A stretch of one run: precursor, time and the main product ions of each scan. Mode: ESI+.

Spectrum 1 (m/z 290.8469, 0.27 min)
94.925 131
102.012 73
112.085 131
112.890 131
118.086 133
122.924 999
123.920 99
124.029 81
124.924 105
128.998 91
141.009 69
143.017 123
164.097 103
190.911 65
190.947 73
195.082 107
197.093 109
208.970 192
219.152 89
271.167 81
273.114 69
274.024 95

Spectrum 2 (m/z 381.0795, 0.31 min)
86.062 131
95.073 130
103.054 135
107.067 156
169.125 137
177.099 145
180.102 148
182.081 145
193.095 192
196.086 148
217.016 143
226.079 141
235.104 122
295.146 216
344.130 205
361.155 192
362.142 145
362.171 216
363.135 143
363.164 135
379.174 184
381.080 999

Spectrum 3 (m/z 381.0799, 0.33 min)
109.072 134
135.092 145
163.087 141
181.101 266
189.092 149
193.095 165
199.112 156
201.111 140
218.102 195
224.102 152
235.114 222
251.103 184
253.123 160
271.127 281
272.134 169
290.134 147
343.150 277
344.129 151
361.158 452
362.163 248
379.174 545
381.076 999

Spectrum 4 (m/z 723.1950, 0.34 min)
381.079 999
382.083 190
383.081 135

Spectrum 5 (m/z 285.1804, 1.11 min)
121.075 999
124.074 293
133.076 285
137.072 450
138.017 323
140.071 291
147.093 537
163.087 493
175.085 347
180.067 271
192.064 418
193.097 431
193.133 472
195.112 293
205.095 333
207.114 523
208.060 381
210.074 581
221.090 266
227.112 341
267.134 279
283.162 347

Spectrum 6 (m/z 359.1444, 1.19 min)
127.040 351
161.086 365
162.093 426
190.085 518
192.066 484
192.103 368
194.080 637
194.114 437
202.088 429
213.122 617
216.065 598
220.058 576
230.111 368
234.075 418
236.091 399
238.110 639
254.101 512
282.095 423
297.155 645
306.098 576
324.108 481
357.172 999

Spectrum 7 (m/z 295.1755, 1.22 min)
86.059 310
96.078 312
133.075 599
147.092 337
148.072 277
149.107 289
151.085 279
173.122 300
175.086 999
177.132 300
181.100 287
189.075 294
193.096 692
204.092 365
205.091 300
207.157 300
210.122 337
230.138 715
249.119 317
258.134 272
277.117 513
279.138 310

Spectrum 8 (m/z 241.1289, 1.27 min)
91.058 505
93.065 387
95.060 456
97.076 522
108.081 692
112.087 467
122.064 446
123.045 564
134.061 363
135.093 484
138.093 595
149.077 404
150.066 999
150.110 429
151.081 363
167.116 467
181.094 505
182.088 619
196.104 878
222.127 488
223.105 404
223.114 387

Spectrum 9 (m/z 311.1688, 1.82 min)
130.063 174
136.082 172
146.093 171
147.089 279
159.089 152
162.091 383
163.089 192
164.108 983
174.092 403
177.102 196
188.106 148
192.101 999
193.104 259
218.101 149
223.111 147
233.131 164
234.120 150
251.148 372
252.124 287
293.128 146
293.163 159
309.142 296

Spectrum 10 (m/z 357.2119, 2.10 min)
130.095 266
131.053 254
136.110 513
146.059 216
148.097 211
150.124 259
165.105 202
177.126 202
178.131 401
184.120 237
194.078 233
208.128 380
209.179 306
224.088 290
249.122 214
253.077 223
254.124 301
262.136 206
286.119 235
298.170 233
299.166 323
357.212 999

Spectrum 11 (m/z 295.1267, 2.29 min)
86.063 314
121.075 219
134.059 350
147.091 270
151.086 265
161.105 247
164.106 240
167.074 224
168.103 288
176.074 314
176.094 263
190.085 224
193.096 999
210.121 834
238.099 237
247.109 247
261.131 296
275.096 263
275.131 250
278.152 448
279.138 247
293.149 540

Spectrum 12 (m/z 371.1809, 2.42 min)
96.085 105
97.059 56
121.072 56
127.040 55
174.087 60
186.103 59
226.098 64
237.119 55
240.126 70
249.118 77
258.132 98
267.138 88
279.136 67
282.136 57
285.142 86
289.123 61
292.103 58
297.138 61
353.178 64
353.209 55
354.163 66
371.181 999

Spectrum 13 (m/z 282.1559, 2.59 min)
97.074 313
108.044 160
108.077 87
114.102 999
115.106 132
119.058 155
136.109 140
148.076 87
161.105 230
162.089 88
178.130 86
180.098 71
193.136 74
197.129 79
204.112 290
205.096 473
206.097 78
221.137 133
222.119 120
248.103 143
263.133 123
265.147 75

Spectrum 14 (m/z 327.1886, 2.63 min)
82.075 198
93.059 180
114.098 198
116.052 187
128.070 262
135.092 231
147.091 231
152.072 210
163.120 236
164.032 222
164.101 222
167.117 205
178.096 293
181.134 404
189.090 213
192.063 241
195.077 194
203.076 182
225.128 262
291.166 234
309.184 392
327.190 999

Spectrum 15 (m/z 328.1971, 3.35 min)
127.034 190
136.065 215
147.093 182
163.089 204
163.123 213
177.102 271
178.107 213
179.120 407
183.108 175
191.118 999
192.070 166
220.101 163
221.134 311
233.131 231
238.168 235
239.137 168
251.136 535
269.149 403
270.156 172
311.164 213
326.157 206
328.194 423

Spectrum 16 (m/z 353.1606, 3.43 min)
114.103 430
135.088 404
162.090 329
173.108 390
176.076 266
177.104 467
179.081 999
191.077 387
193.102 472
205.099 317
211.081 285
217.098 300
221.096 307
221.127 336
224.092 353
226.137 329
250.118 307
263.137 353
268.131 266
294.107 307
335.165 312
351.164 462

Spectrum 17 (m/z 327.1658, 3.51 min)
108.080 289
111.043 272
136.073 382
136.110 314
137.109 250
152.068 253
164.107 359
166.085 245
176.115 281
178.084 353
180.102 748
190.086 368
193.131 248
205.132 339
208.095 999
209.096 306
224.127 387
237.158 376
267.143 502
268.113 465
309.151 259
325.172 336

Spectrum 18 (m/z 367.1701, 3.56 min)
163.086 90
177.103 87
178.085 123
179.081 999
180.083 143
192.066 129
203.116 88
205.096 100
207.071 95
219.113 87
221.096 158
235.105 97
238.121 124
249.087 93
264.136 123
277.117 122
308.129 92
347.166 92
348.162 100
349.174 102
350.170 106
365.173 232

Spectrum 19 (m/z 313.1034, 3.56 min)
110.059 308
124.074 288
138.055 654
147.090 313
148.081 246
149.105 311
152.072 330
160.093 257
165.103 250
184.060 531
189.103 240
201.098 299
203.114 241
205.132 417
207.109 272
221.123 290
232.115 268
233.126 468
235.145 247
293.158 327
311.161 999
311.206 274

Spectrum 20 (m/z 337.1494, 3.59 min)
127.038 386
133.075 275
134.095 505
138.101 331
162.091 290
166.099 916
175.084 584
193.098 383
211.109 290
231.113 570
232.118 412
235.105 304
259.110 565
260.113 353
261.125 247
277.116 307
289.115 271
301.118 455
319.131 999
321.140 251
335.159 360
337.146 753

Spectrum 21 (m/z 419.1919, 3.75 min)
114.103 358
148.112 892
175.121 409
176.104 453
187.120 340
213.116 358
215.084 342
228.136 334
233.091 320
256.132 999
257.135 421
273.166 433
275.115 431
288.131 425
290.113 315
315.182 973
333.137 311
376.207 328
399.179 326
400.189 326
417.172 560
419.190 995

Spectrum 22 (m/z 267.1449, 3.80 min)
94.066 339
121.077 590
134.095 833
135.092 505
136.040 329
136.111 689
137.107 360
151.088 955
163.048 387
165.103 404
179.115 360
180.100 484
181.133 505
187.088 508
193.098 999
204.062 330
205.094 343
206.099 360
211.106 954
221.126 374
251.140 560
265.155 613

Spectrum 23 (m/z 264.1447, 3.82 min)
108.043 360
120.077 324
132.045 430
135.053 389
135.093 568
146.083 321
148.077 312
159.092 321
161.106 329
163.047 999
173.109 467
174.116 905
175.086 366
175.118 411
177.103 360
189.101 452
194.078 313
205.097 975
206.099 320
221.131 690
246.076 461
247.146 387

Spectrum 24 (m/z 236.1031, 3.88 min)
107.060 604
108.044 256
109.075 788
127.038 333
133.049 231
136.098 223
146.060 619
147.068 677
148.076 272
149.107 259
160.102 293
161.074 229
162.103 999
163.119 284
172.076 404
174.055 225
174.113 224
175.062 500
176.069 286
190.098 625
200.069 258
218.082 515

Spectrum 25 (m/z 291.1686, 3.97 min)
94.068 320
121.067 330
133.076 353
136.078 353
147.092 377
159.088 323
161.107 512
168.102 489
175.087 477
185.105 337
204.114 435
205.095 328
215.118 358
216.122 440
231.113 501
233.128 346
247.139 327
255.146 361
273.160 679
275.137 340
289.154 323
291.169 999

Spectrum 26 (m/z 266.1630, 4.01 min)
112.112 134
123.044 999
124.047 77
129.138 46
137.060 50
165.055 96
222.113 420
223.116 61

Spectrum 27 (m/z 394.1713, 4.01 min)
123.043 952
165.055 355
175.086 322
178.092 342
180.104 348
191.079 552
218.091 391
219.112 334
222.112 999
223.115 377
228.100 342
229.130 336
243.110 405
247.108 358
261.122 350
266.159 497
288.134 369
289.119 820
293.181 334
331.139 461
376.147 340
392.182 562

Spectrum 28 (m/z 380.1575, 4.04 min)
112.084 394
120.077 372
127.038 396
132.082 379
145.073 452
147.089 435
160.075 426
162.055 379
162.092 616
177.103 370
189.101 452
206.075 437
213.100 377
216.066 467
218.098 429
245.128 407
249.129 439
277.116 372
321.113 644
363.152 495
378.167 999
380.154 756

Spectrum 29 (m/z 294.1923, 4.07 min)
95.061 313
133.079 466
146.086 382
147.092 706
161.104 380
163.123 563
175.088 356
187.123 999
189.102 332
189.139 583
192.104 306
205.135 356
207.115 404
213.103 358
217.092 367
217.133 483
219.112 315
235.143 599
237.161 511
275.143 330
277.120 487
278.131 393

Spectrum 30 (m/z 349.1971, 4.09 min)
124.086 334
135.090 141
136.101 96
161.107 392
163.120 96
180.068 99
189.104 104
202.094 97
203.081 102
205.091 129
220.110 284
221.127 288
244.141 165
261.122 159
263.141 168
287.148 471
288.136 195
289.163 104
290.151 999
291.148 186
307.175 107
347.163 208

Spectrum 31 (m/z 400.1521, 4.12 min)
127.043 392
144.081 250
180.075 298
202.088 320
214.098 286
219.110 254
221.125 265
228.127 271
274.124 461
275.140 284
281.155 265
284.140 284
293.145 286
294.124 449
295.139 267
310.122 550
340.128 999
364.122 284
382.199 263
384.155 275
385.179 349
398.201 398

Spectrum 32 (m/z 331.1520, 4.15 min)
121.069 406
133.074 566
145.074 367
152.070 459
161.108 388
171.088 401
175.085 577
179.083 999
186.101 329
200.094 353
203.114 413
205.103 440
211.087 367
225.087 931
227.115 356
245.123 331
249.125 360
251.105 468
272.128 360
287.166 390
313.156 349
316.165 344

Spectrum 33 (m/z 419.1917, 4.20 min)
132.079 229
160.080 371
189.107 224
191.121 229
192.065 295
194.081 225
215.119 229
230.104 235
256.134 393
260.091 254
275.127 264
289.159 266
294.125 247
300.125 496
316.155 310
341.148 232
359.172 395
360.146 274
401.185 264
403.177 261
417.182 301
419.186 999

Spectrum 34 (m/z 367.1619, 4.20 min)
144.080 663
146.061 831
148.075 999
149.076 416
163.087 521
163.121 450
176.071 484
178.087 743
180.069 432
191.091 455
201.103 538
218.127 438
235.115 458
252.104 555
275.106 743
303.097 649
306.132 893
316.153 498
321.106 521
347.163 592
349.191 492
365.188 959

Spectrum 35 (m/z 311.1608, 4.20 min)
127.037 531
161.106 682
163.086 668
173.107 566
177.100 520
180.098 464
191.123 510
199.105 679
201.108 587
204.110 591
206.114 496
207.114 640
215.080 725
220.106 665
235.140 549
247.142 485
249.125 517
249.147 531
251.137 999
267.169 735
309.176 711
311.162 482

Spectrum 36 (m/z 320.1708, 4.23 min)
108.079 340
134.057 342
134.098 569
147.088 351
152.072 356
159.092 494
163.085 412
173.105 358
174.107 371
175.086 437
189.094 342
192.112 383
215.081 412
215.118 525
219.077 646
235.105 333
245.130 360
260.137 455
261.122 999
263.144 433
273.126 313
320.167 714

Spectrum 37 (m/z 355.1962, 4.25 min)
121.065 115
135.044 231
135.087 107
145.028 214
160.111 105
162.126 119
163.039 999
178.085 167
193.096 101
206.118 108
208.132 260
218.117 249
235.105 162
236.127 449
247.140 112
252.160 127
278.143 111
295.175 217
296.149 127
297.148 105
353.166 229
355.195 300

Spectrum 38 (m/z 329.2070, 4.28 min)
95.058 217
117.073 187
121.065 312
137.106 450
145.077 220
151.127 241
172.086 282
174.091 190
175.120 204
179.117 297
193.103 437
202.090 293
205.134 215
215.137 211
216.145 192
239.132 194
246.121 291
251.177 514
293.181 284
311.148 204
311.195 302
329.204 999

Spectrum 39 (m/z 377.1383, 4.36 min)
127.038 474
161.073 625
178.111 528
187.084 445
189.103 496
189.139 680
190.086 500
192.067 448
201.103 545
229.091 496
241.092 480
248.146 506
250.119 690
251.136 480
261.130 457
271.111 609
287.119 554
300.095 471
318.143 477
359.160 580
361.183 609
375.191 999

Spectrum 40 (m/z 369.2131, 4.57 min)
166.090 170
176.141 249
192.062 164
206.153 401
220.133 183
221.126 158
222.150 707
223.149 165
224.122 158
232.129 198
233.104 166
235.135 170
236.164 234
249.123 188
250.144 999
266.174 280
292.152 170
309.190 573
310.164 286
367.184 376
367.221 187
369.210 760

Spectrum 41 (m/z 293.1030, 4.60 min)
120.083 270
132.085 332
145.078 321
147.043 999
147.093 328
148.072 451
157.075 277
158.082 311
159.090 277
160.109 330
163.121 337
173.113 297
175.087 307
189.142 281
200.093 309
201.142 304
202.108 295
205.133 318
215.116 311
229.131 302
275.140 527
276.127 293

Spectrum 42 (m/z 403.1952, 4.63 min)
114.103 473
186.092 304
197.119 286
198.126 359
210.129 591
211.132 181
212.144 430
213.140 176
222.128 368
223.121 210
240.139 827
241.141 211
254.162 189
257.172 324
264.147 255
265.129 194
282.160 563
299.186 999
300.190 300
343.178 253
359.208 180
401.181 171

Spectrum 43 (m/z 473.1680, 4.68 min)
111.043 42
119.050 40
147.044 999
148.046 125
293.102 223
294.105 42
471.228 46

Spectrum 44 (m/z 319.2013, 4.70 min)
94.036 166
133.075 309
135.094 177
151.087 272
175.120 167
186.088 153
187.118 175
188.090 145
191.089 136
215.119 140
219.109 147
227.117 320
243.156 168
245.131 763
246.124 152
273.151 140
281.124 136
283.142 143
301.192 403
302.206 149
303.181 206
319.201 999

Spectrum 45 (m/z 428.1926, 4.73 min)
107.049 285
111.046 223
165.062 377
178.091 370
198.091 599
201.104 329
216.112 256
217.099 233
219.115 256
226.088 699
226.139 296
228.098 229
263.103 662
264.109 269
271.104 381
296.159 241
353.150 246
365.159 241
369.147 339
409.193 227
426.219 391
428.193 999

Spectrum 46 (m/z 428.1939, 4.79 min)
143.090 236
147.047 244
147.094 250
161.067 263
198.092 459
214.084 328
221.127 215
226.087 248
227.115 225
245.127 246
249.124 221
256.113 334
263.103 313
271.104 286
271.141 219
326.157 244
338.138 303
341.152 259
411.203 278
413.164 219
426.220 360
428.200 999

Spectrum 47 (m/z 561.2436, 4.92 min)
144.090 172
147.043 448
148.051 205
151.091 207
163.114 172
166.092 184
168.034 172
177.058 162
194.074 172
219.081 219
269.148 477
273.111 174
293.109 237
317.068 295
348.191 170
362.138 184
415.211 197
428.248 231
436.178 166
485.186 180
559.226 526
561.242 999

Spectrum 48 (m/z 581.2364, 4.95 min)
83.049 42
111.041 81
147.044 999
148.047 132
165.055 40
213.091 65
289.141 398
290.141 46
293.103 281

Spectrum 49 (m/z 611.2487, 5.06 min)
133.070 376
147.045 722
177.053 322
178.087 258
194.079 381
206.079 274
208.137 303
221.094 521
222.079 540
222.105 376
239.102 532
246.073 287
264.088 749
299.120 303
303.051 999
304.048 362
304.129 258
317.066 370
570.218 290
608.268 295
609.245 403
609.275 293

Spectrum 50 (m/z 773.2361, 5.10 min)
86.074 187
110.060 151
147.045 999
148.046 328
171.080 178
187.073 162
193.049 303
237.094 176
293.100 516
294.103 162
315.117 172
317.068 715
319.077 191
323.131 153
415.175 185
504.206 155
504.316 191
609.287 245
671.270 191
756.020 162
771.309 282
771.326 209

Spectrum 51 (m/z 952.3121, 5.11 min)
119.050 74
147.044 636
148.043 71
167.031 59
209.044 999
210.047 167
293.103 617
294.108 164
317.068 216
318.070 57
331.084 530
332.089 489
333.086 183
335.078 478
336.082 89
337.083 72
493.137 92
494.139 112
786.245 63
787.232 73
949.278 82
949.321 65

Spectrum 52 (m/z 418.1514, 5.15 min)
91.057 44
107.052 41
108.045 111
111.044 49
119.049 57
126.055 143
127.035 93
147.044 999
148.046 91
149.069 42
165.060 41
186.097 42
187.084 58
293.103 85
295.138 42
302.174 44
344.147 45

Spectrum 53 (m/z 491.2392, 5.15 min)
127.047 252
145.031 252
147.044 999
177.054 239
178.054 215
181.135 368
199.144 965
200.145 243
202.088 183
204.106 200
224.097 288
227.097 224
252.087 183
252.124 198
328.153 232
329.125 183
331.079 185
373.136 187
396.203 198
474.173 175
489.248 209
491.246 291

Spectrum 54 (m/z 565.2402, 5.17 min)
119.049 126
145.075 117
147.045 999
148.050 115
159.925 135
165.053 117
167.035 113
178.117 126
205.128 149
256.081 337
257.089 126
286.132 112
293.103 271
310.127 120
317.066 127
372.175 123
375.173 120
387.168 113
549.262 112
562.248 151
563.199 141
563.255 124

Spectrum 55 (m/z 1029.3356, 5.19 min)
111.047 113
147.042 320
166.134 95
181.058 111
213.087 135
245.092 999
246.097 164
252.085 111
264.142 113
293.102 339
294.102 100
312.149 96
317.063 404
365.182 100
395.126 190
413.143 156
517.189 104
575.175 107
779.843 97
1018.520 99
1026.310 129
1026.388 136

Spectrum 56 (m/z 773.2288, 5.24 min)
147.044 318
154.085 48
193.049 52
293.106 297
317.066 999
318.069 234
319.070 45
762.317 41
771.229 57
771.285 44
771.329 40

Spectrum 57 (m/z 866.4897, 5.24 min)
111.042 95
115.106 83
119.056 89
127.047 110
147.046 304
167.034 93
254.102 78
278.143 78
293.105 191
317.058 169
325.133 81
347.193 100
583.253 82
738.309 96
759.295 92
761.812 87
766.286 89
766.867 81
829.244 91
864.374 126
864.447 110
866.489 999

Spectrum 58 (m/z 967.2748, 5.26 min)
111.042 107
119.050 116
141.055 128
147.043 833
148.047 218
167.035 351
177.053 670
178.056 125
185.045 451
193.050 186
207.065 148
257.079 113
275.090 103
293.102 999
294.105 218
295.115 131
317.067 251
318.073 149
319.082 147
323.111 557
324.113 139
479.123 98

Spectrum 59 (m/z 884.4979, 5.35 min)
111.047 48
121.062 67
147.041 220
149.074 48
177.054 50
194.085 62
209.144 47
293.104 89
317.068 122
323.141 53
399.182 54
430.170 50
508.350 51
521.247 47
536.221 47
539.673 56
785.136 53
832.240 51
881.285 56
882.355 51
882.494 62
884.501 999

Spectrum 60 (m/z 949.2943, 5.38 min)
111.049 138
127.036 155
147.042 356
177.050 125
207.065 179
287.094 123
293.103 429
301.073 155
317.065 384
318.081 116
331.077 999
332.074 220
333.067 215
357.049 113
462.204 116
478.204 148
523.260 113
650.231 122
785.218 147
785.296 123
801.302 116
947.410 123

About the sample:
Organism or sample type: Solanum tuberosum
MS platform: maXis Impact
Treatment: Chips
Method: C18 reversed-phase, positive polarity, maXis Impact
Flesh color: Purple
Strain: All Blue
Material: potato tuber
Dataset: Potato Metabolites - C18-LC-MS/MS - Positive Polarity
